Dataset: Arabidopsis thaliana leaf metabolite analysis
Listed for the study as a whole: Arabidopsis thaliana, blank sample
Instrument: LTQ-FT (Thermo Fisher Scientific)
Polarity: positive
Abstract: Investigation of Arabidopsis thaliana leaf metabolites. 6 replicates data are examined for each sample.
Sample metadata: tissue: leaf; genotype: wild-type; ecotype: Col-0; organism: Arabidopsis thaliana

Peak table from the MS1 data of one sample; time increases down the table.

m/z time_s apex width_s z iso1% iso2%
309.998 3046 8.7e4 26 - - -
235.181 3047 2.2e5 5 - - -
309.998 3054 8.7e4 5 - - -
235.181 3054 2.2e5 21 - - -
609.281 3054 1.1e5 344 - - -
309.998 3055 9.0e4 5 - - -
235.180 3058 2.3e5 4 - - -
309.998 3059 8.3e4 6 - - -
308.001 3060 9.1e4 22 - - -
235.181 3064 2.3e5 14 - - -
309.998 3064 7.8e4 5 - - -
641.441 3066 1.1e5 12 1 42 -
1037.668 3066 5.8e4 13 1 53 24
825.476 3067 2.8e5 15 1 51 15
820.521 3067 1.3e5 14 1 49 12
803.494 3068 9.4e4 12 1 48 18
841.450 3068 5.7e4 11 1 43 -
235.181 3069 2.0e5 4 1 19 -
1411.767 3069 7.2e4 13 1 75 33
1178.525 3069 5.9e4 13 1 71 84
887.447 3070 4.3e4 14 - - -
308.001 3072 8.4e4 5 - - -
309.999 3076 7.4e4 5 - - -
309.998 3078 9.8e4 8 - - -
235.181 3079 2.2e5 9 - - -
235.181 3084 2.4e5 15 - - -
235.181 3097 2.4e5 6 - - -
236.184 3102 4.3e4 31 - - -
610.284 3103 4.3e4 272 - - -
235.181 3106 2.6e5 20 - - -
857.502 3114 1.1e5 12 1 46 -
235.181 3115 2.5e5 8 - - -
235.181 3122 2.7e5 15 1 18 -
235.181 3133 2.8e5 6 - - -
308.001 3133 5.6e4 5 - - -
236.184 3136 4.5e4 15 - - -
885.497 3141 6.3e4 14 1 43 -
857.502 3144 4.3e4 15 1 59 -
309.999 3145 5.4e4 6 - - -
235.181 3146 2.7e5 5 - - -
932.631 3149 4.2e4 63 - - -
235.181 3152 3.0e5 22 - - -
235.181 3163 3.0e5 9 - - -
937.587 3163 1.1e5 67 - - -
308.001 3167 7.8e4 17 - - -
235.181 3167 3.1e5 16 1 17 -
938.590 3167 5.7e4 68 - - -
236.184 3178 5.1e4 3 - - -
235.181 3182 3.2e5 8 - - -
235.181 3189 2.8e5 4 1 19 -
235.181 3201 3.0e5 20 1 19 -
309.998 3203 6.6e4 9 - - -
235.181 3216 2.9e5 17 - - -
309.999 3220 6.4e4 9 - - -
235.181 3232 3.2e5 15 1 14 -
235.181 3234 2.6e5 4 1 17 -
235.182 3234 5.7e4 7 - - -
235.181 3242 3.2e5 5 - - -
309.998 3244 7.1e4 26 - - -
308.002 3244 6.1e4 7 - - -
309.999 3246 5.4e4 6 - - -
235.181 3248 2.8e5 4 - - -
236.184 3251 5.5e4 22 - - -
308.001 3255 6.7e4 5 - - -
235.181 3256 2.6e5 4 - - -
235.181 3266 3.1e5 11 1 17 -
235.181 3278 2.9e5 5 1 20 -
235.181 3282 3.3e5 15 - - -
308.002 3285 3.9e4 4 - - -
235.181 3288 2.9e5 11 - - -
271.188 3292 4.8e4 24 - - -
1123.678 3294 1.5e6 193 1 66 25
236.184 3296 4.3e4 8 - - -
271.188 3297 5.1e4 6 - - -
235.181 3298 2.7e5 7 1 11 -
1139.653 3298 9.4e4 21 1 80 26
235.182 3298 5.3e4 7 - - -
308.001 3298 4.7e4 4 - - -
607.265 3302 7.3e4 5 1 36 -
829.392 3334 4.1e4 7 2 82 -
1139.653 3335 1.6e5 8 1 63 21
1123.679 3335 5.0e4 17 - - -
818.413 3335 4.1e4 11 2 94 -
553.597 3335 3.9e4 7 3 59 -
308.002 3337 9.1e4 7 1 17 41
1101.697 3339 1.7e5 11 1 71 25
308.001 3339 1.1e5 11 1 14 95
309.998 3353 7.4e4 7 - - -
309.998 3357 9.2e4 19 - - -
308.001 3357 6.7e4 4 - - -
308.002 3378 8.8e4 4 - - -
309.998 3383 9.3e4 25 - - -
308.001 3383 9.1e4 26 - - -
308.002 3407 8.1e4 5 - - -
